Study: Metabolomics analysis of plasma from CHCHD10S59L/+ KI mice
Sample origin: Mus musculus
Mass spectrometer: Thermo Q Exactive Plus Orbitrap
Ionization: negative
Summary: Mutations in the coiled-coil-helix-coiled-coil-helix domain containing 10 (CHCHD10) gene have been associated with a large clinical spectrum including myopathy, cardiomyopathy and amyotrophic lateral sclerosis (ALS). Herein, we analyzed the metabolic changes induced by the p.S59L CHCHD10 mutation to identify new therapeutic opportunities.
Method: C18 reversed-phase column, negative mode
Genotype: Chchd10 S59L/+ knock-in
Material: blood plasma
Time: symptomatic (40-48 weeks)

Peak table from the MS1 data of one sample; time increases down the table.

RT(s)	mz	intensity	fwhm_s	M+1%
731	194.924	2.3e5	117	-
731	451.230	1.9e5	3	-
731	298.239	1.7e5	2	-
731	383.242	4.4e5	4	27
731	335.223	3.9e5	8	-
731	325.239	2.1e5	3	32
731	582.343	2.8e5	4	29
731	201.113	2.5e5	5	-
732	379.211	2.9e5	4	28
732	357.229	8.7e5	4	20
732	117.918	8.3e5	3	-
732	255.197	7.8e5	5	21
732	320.187	1.9e5	2	-
732	243.197	1.9e5	4	20
732	301.239	4.9e5	5	18
732	298.979	2.9e5	9	-
732	415.271	3.7e5	4	-
733	377.195	1.9e5	4	23
733	337.200	1.5e5	2	-
733	269.213	7.1e5	5	16
734	325.200	2.3e5	5	-
734	114.989	1.8e5	25	-
734	118.926	2.8e5	1	-
734	457.333	2.4e5	3	35
735	483.363	1.7e5	36	45
736	171.102	4.8e5	14	-
737	441.250	1.5e5	9	-
737	192.928	5.2e5	145	-
738	293.213	5.7e5	4	18
738	229.181	4.0e5	3	19
738	256.192	2.5e5	3	-
738	291.197	2.9e5	4	23
738	249.032	1.8e5	10	-
738	298.157	2.4e5	51	-
739	117.918	9.5e5	9	-
739	329.197	1.8e5	5	-
739	335.223	6.2e5	5	24
739	299.919	1.6e5	85	-
740	146.960	6.6e5	7	-
740	321.208	1.8e5	6	32
740	371.244	9.8e5	3	24
740	393.227	2.3e5	3	22
740	215.165	2.2e5	15	-
740	357.229	7.0e5	3	22
740	295.228	5.7e5	3	19
740	379.211	2.2e5	3	-
740	301.239	4.8e5	3	20
740	330.900	1.7e5	83	-
742	100.925	3.0e5	52	-
742	340.250	2.6e5	5	23
742	297.208	1.8e5	10	-
743	393.250	5.0e5	3	22
743	383.242	4.9e5	3	23
743	457.333	2.3e5	3	32
743	451.230	1.7e5	3	-
743	269.155	2.4e5	2	20
743	342.265	1.1e6	3	25
743	117.918	1.0e6	2	-
743	255.197	3.2e5	7	-
744	241.181	7.8e5	4	-
744	344.281	3.9e5	4	21
744	581.233	2.7e5	3	40
744	114.933	5.1e5	14	-
744	375.177	3.3e5	3	17
744	423.276	2.2e5	3	29
744	100.932	1.8e5	28	-
744	381.169	1.6e5	3	-
744	307.190	1.0e6	3	16
744	513.245	6.2e5	3	29
744	313.182	3.4e5	3	25
744	337.239	2.6e5	7	25
744	649.220	1.5e5	3	34
744	115.932	1.8e5	3	-
745	337.200	2.1e5	7	-
745	507.228	1.5e5	3	-
745	376.226	1.6e5	7	-
745	378.227	2.0e5	2	-
746	292.192	1.7e5	3	-
746	291.161	5.3e5	4	22
746	555.216	2.1e5	3	28
747	317.213	8.7e5	3	24
747	117.924	3.1e5	5	-
747	385.200	1.8e5	3	28
748	311.180	2.0e5	21	-
748	267.197	3.7e5	5	24
748	323.223	3.2e5	5	23
749	309.102	1.9e5	11	-
749	178.948	3.1e5	177	-
749	483.306	2.0e5	4	-
750	117.918	9.4e5	1	-
750	339.216	5.3e5	7	18
750	445.150	4.2e5	28	-
750	407.203	2.3e5	6	-
750	312.255	2.0e5	3	-
750	115.907	1.9e5	2	-
750	369.228	1.7e5	4	31
750	283.192	1.6e5	3	-
750	393.227	9.7e5	3	21
750	461.214	3.0e5	3	28
750	114.989	1.8e5	24	-
751	378.166	2.6e5	17	-
751	513.137	2.4e5	25	-
752	514.285	2.2e5	8	-
752	223.110	1.5e5	6	-
753	443.302	2.0e5	10	24
753	281.213	2.2e5	5	27
753	243.160	2.0e5	4	-
753	117.918	9.6e5	4	-
754	431.203	8.2e5	3	-
754	499.191	3.5e5	3	27
754	425.187	1.9e5	3	-
754	567.179	1.5e5	3	-
754	297.207	3.2e5	3	21
754	337.239	1.6e5	4	-
754	260.917	2.3e5	111	-
754	582.342	1.5e5	7	-
755	432.207	1.9e5	4	-
755	385.260	8.3e5	4	23
755	323.223	2.6e5	3	28
755	407.242	2.3e5	4	27
755	261.044	2.3e5	26	-
756	146.960	5.9e5	14	-
757	279.128	2.8e5	19	-
757	117.918	9.7e5	4	-
757	335.060	3.8e5	11	-
757	373.224	1.7e5	3	-
757	529.282	6.1e5	3	34
757	429.188	3.6e5	8	-
757	118.926	3.1e5	26	-
757	355.250	2.4e5	5	22
758	361.200	8.1e5	8	22
758	337.200	1.8e5	3	-
758	270.216	1.9e5	3	-
758	295.220	1.5e5	2	-
758	146.960	5.7e5	6	-
759	117.918	9.8e5	1	-
760	117.918	9.6e5	2	-
760	317.213	2.7e5	3	30
760	237.100	2.3e5	11	-
760	311.185	2.5e5	3	15
760	255.197	2.0e5	5	23
761	333.205	1.9e5	3	-
761	341.213	1.8e5	2	-
761	315.254	3.4e5	3	-
761	304.084	2.8e5	10	-
762	114.933	5.7e5	20	-
762	469.365	1.7e5	3	27
762	373.177	2.1e5	3	19
762	117.918	1.0e6	2	-
762	540.332	2.0e5	48	-
762	176.960	2.0e5	116	-
763	311.223	7.3e5	5	19
763	620.293	1.7e5	30	-
763	100.925	3.0e5	5	-
763	464.879	1.8e5	34	-
763	229.181	1.7e5	14	-
763	90.932	3.8e5	177	-
764	117.918	1.0e6	4	-
764	321.205	4.0e5	3	17
764	396.891	3.9e5	95	-
764	389.193	1.5e5	2	-
764	327.255	1.7e5	4	-
765	337.200	1.8e5	3	-
765	269.213	9.9e5	4	19
765	411.216	3.4e5	3	22
765	315.057	6.2e5	3	22
766	455.204	8.9e5	3	27
766	619.290	4.8e5	39	-
766	523.191	3.4e5	2	28
766	517.174	2.0e5	2	-
766	449.186	1.8e5	2	22
766	255.197	3.5e5	3	16
766	591.179	1.9e5	2	-
767	271.228	1.0e6	3	21
767	339.216	2.3e5	3	24
767	305.189	3.8e5	3	20
767	373.177	2.4e5	3	-
767	117.918	1.0e6	2	-
767	311.202	1.6e5	3	-
768	391.286	8.3e5	3	28
768	437.291	3.2e5	3	28
768	459.274	2.3e5	3	42
768	580.288	1.5e5	6	-
769	512.300	9.6e5	7	25
769	117.918	9.5e5	1	-
769	407.242	1.8e5	3	-
769	385.260	5.7e5	4	26
769	114.933	5.8e5	3	-
769	471.333	1.5e5	3	37
770	117.918	1.0e6	3	-
771	264.161	1.6e5	5	-
771	364.219	1.9e5	7	21
772	380.109	2.9e5	3	28
772	315.254	1.7e5	5	-
772	433.219	3.0e5	4	39
772	397.113	2.1e5	4	29
772	365.231	7.1e5	4	18
772	281.143	3.9e5	14	-
772	113.988	5.3e5	172	-
772	455.317	4.5e5	5	33
772	431.203	3.2e5	7	-
772	314.234	2.1e5	3	-
772	523.305	1.5e5	3	32
773	561.271	2.7e5	3	40
773	283.228	3.3e5	7	-
773	296.232	1.1e6	7	-
773	363.216	8.4e5	7	-
773	306.920	2.5e5	99	-
773	465.104	1.6e5	2	-
774	285.244	5.4e5	4	21
774	185.118	3.8e5	14	-
774	299.096	3.2e5	3	17
774	238.932	2.7e5	111	-
774	533.091	1.6e5	3	-
774	329.129	1.6e5	2	-
774	319.228	7.2e5	3	25
774	146.960	6.3e5	7	-
774	249.964	2.0e5	107	-
775	271.228	7.7e5	3	16
775	339.216	1.7e5	3	-
775	332.116	1.9e5	7	-
776	345.244	1.8e5	3	28
776	269.213	8.1e5	3	15
776	321.244	5.4e5	3	25
776	586.316	4.6e5	6	38
776	556.326	2.2e5	5	36
776	146.960	5.9e5	2	-
776	337.200	1.6e5	3	-
777	146.960	6.1e5	5	-
777	399.276	4.2e5	3	25
777	562.316	4.1e5	8	-
777	378.242	3.4e5	9	-
778	545.277	2.3e5	6	-
778	114.933	6.3e5	4	-
778	385.260	2.8e5	4	31
779	520.911	6.5e5	75	-
779	362.942	2.9e5	83	-
779	115.932	2.3e5	2	-
779	452.924	9.6e5	85	-
779	321.148	7.1e5	13	-
779	114.989	1.9e5	22	-
780	279.164	2.4e5	29	-
780	115.907	2.3e5	2	-
780	656.886	2.2e5	65	-
780	644.852	1.8e5	44	-
780	514.894	8.0e5	81	-
780	75.007	2.5e5	68	-
780	526.316	1.5e5	5	25
781	293.213	1.6e5	4	26
781	100.932	1.9e5	26	-
781	100.925	3.7e5	20	-
781	374.907	1.7e5	55	-
782	582.882	5.2e5	77	-
782	328.904	4.1e5	122	-
782	355.207	1.9e5	17	-
782	379.922	1.7e5	13	-
782	114.933	6.7e5	4	-
782	304.914	5.2e5	98	-
782	317.213	2.2e5	3	23
782	343.229	1.7e5	3	26
783	489.176	3.0e5	22	-
783	607.307	2.7e5	6	-
783	317.952	2.2e5	70	-
783	742.279	1.6e5	7	-
784	325.200	2.6e5	3	19
784	557.163	1.6e5	15	-
784	284.224	3.3e5	3	20
785	606.304	8.7e5	8	-
785	100.925	3.8e5	2	-
785	355.197	2.8e5	25	-
785	421.189	7.9e5	28	21
785	403.208	2.4e5	3	-
785	114.933	7.2e5	5	-
785	335.221	6.0e5	3	25
785	115.932	2.2e5	2	-
786	114.989	2.0e5	13	-
786	674.291	3.4e5	8	-
786	576.865	2.3e5	73	-
786	398.887	1.5e5	24	-
786	297.244	1.0e6	7	21
787	365.231	1.8e5	6	-
787	271.228	3.2e5	7	20
787	232.915	1.5e5	45	-
788	100.925	3.6e5	2	-
788	290.177	1.6e5	3	-
788	410.861	1.5e5	15	-
788	566.337	2.4e5	5	20
789	612.332	2.6e5	6	-
789	768.294	1.5e5	5	-
789	633.323	2.7e5	6	-
789	421.258	3.5e5	3	35
789	323.107	1.6e5	23	-
790	700.307	2.8e5	7	39
790	632.319	7.0e5	6	-
790	337.200	3.2e5	3	25
790	440.890	3.4e5	75	-
790	372.902	3.4e5	95	-
790	385.939	1.5e5	31	-
791	100.932	2.1e5	4	-
792	367.247	2.4e5	9	-
792	146.960	6.2e5	13	-
792	243.197	3.4e5	26	-
793	476.279	3.6e5	4	34
793	650.869	3.0e5	68	-
793	294.954	2.7e5	112	-
793	594.303	2.6e5	7	-
793	524.279	2.2e5	3	-
793	401.208	1.7e5	4	19
793	333.221	6.0e5	4	19
794	413.292	4.8e5	5	-
794	500.279	2.4e5	4	-
794	193.090	2.3e5	11	-
794	342.873	2.2e5	37	-
795	407.281	6.4e5	3	-
795	546.280	6.2e5	3	-
795	146.997	1.8e5	39	-
795	342.172	6.0e5	3	26
796	508.877	2.6e5	78	-
796	408.284	1.6e5	3	-
796	268.869	1.6e5	36	-
796	446.907	1.1e6	95	11
796	131.943	9.4e5	13	-
796	114.933	7.2e5	9	-
796	588.899	4.4e5	71	-
796	295.228	3.8e5	4	-
796	443.350	3.0e5	4	32
796	718.857	1.8e5	54	-
796	118.926	4.2e5	39	-
797	198.931	4.7e5	58	-
797	114.989	2.0e5	13	-
797	260.902	1.7e5	27	-
797	97.930	2.0e5	29	-
797	325.170	1.7e5	9	-
798	351.203	2.1e5	4	27
798	358.260	1.8e5	3	-
798	114.933	6.7e5	2	-
798	100.925	4.0e5	13	-
799	503.340	1.7e5	3	-
799	444.973	1.5e5	5	-
799	145.050	5.6e5	4	-
799	680.319	3.9e5	5	36
799	457.333	3.1e5	3	44
799	724.307	2.4e5	7	-
799	167.032	2.3e5	5	-
799	465.214	3.4e5	25	-
799	590.338	2.4e5	8	-
799	313.112	1.8e5	3	-
799	398.230	6.8e5	24	-
799	115.932	2.2e5	3	-
799	748.307	1.6e5	6	-
800	209.085	2.2e5	9	-
800	100.932	2.3e5	10	-
800	651.280	1.6e5	6	-
801	656.319	6.1e5	7	-
801	694.290	4.7e5	7	-
801	115.907	1.9e5	3	-
801	519.252	1.5e5	3	-
801	830.266	2.3e5	7	-
801	224.185	1.6e5	7	-
801	504.310	5.9e5	7	32
801	614.338	2.1e5	6	-
801	437.291	6.7e5	3	-
801	554.303	6.0e5	7	32
801	637.265	1.8e5	4	-
802	415.271	4.0e5	3	23
802	650.278	3.8e5	7	-
802	567.340	3.6e5	7	-
802	224.129	2.7e5	8	-
802	363.255	2.3e5	3	-
802	622.290	2.2e5	6	-
802	769.298	3.0e5	7	-
802	256.156	2.6e5	6	21
802	657.322	2.1e5	7	-
802	695.294	1.6e5	6	35
802	762.278	3.5e5	9	42
802	438.295	1.9e5	3	-
803	636.262	3.8e5	8	-
803	836.282	3.3e5	8	-
803	768.295	8.6e5	8	-
803	297.244	1.0e6	4	18
803	114.933	7.3e5	8	-
803	626.277	1.5e5	6	-
804	89.023	9.6e5	14	-
804	542.338	7.3e5	7	-
804	387.157	3.8e5	2	23
804	100.932	2.7e5	11	-
805	480.310	2.3e5	7	38
805	670.290	1.8e5	7	38
805	738.277	1.5e5	7	40
805	299.260	2.1e5	4	27
806	100.925	4.2e5	26	-
806	612.262	1.6e5	6	-
807	283.228	1.5e5	4	-
807	327.255	7.9e5	3	21
808	339.216	7.7e5	3	19
808	452.279	4.7e5	3	-
808	423.276	2.9e5	3	28
808	553.335	2.7e5	6	-
808	407.203	2.1e5	3	-
808	295.228	2.4e5	3	33
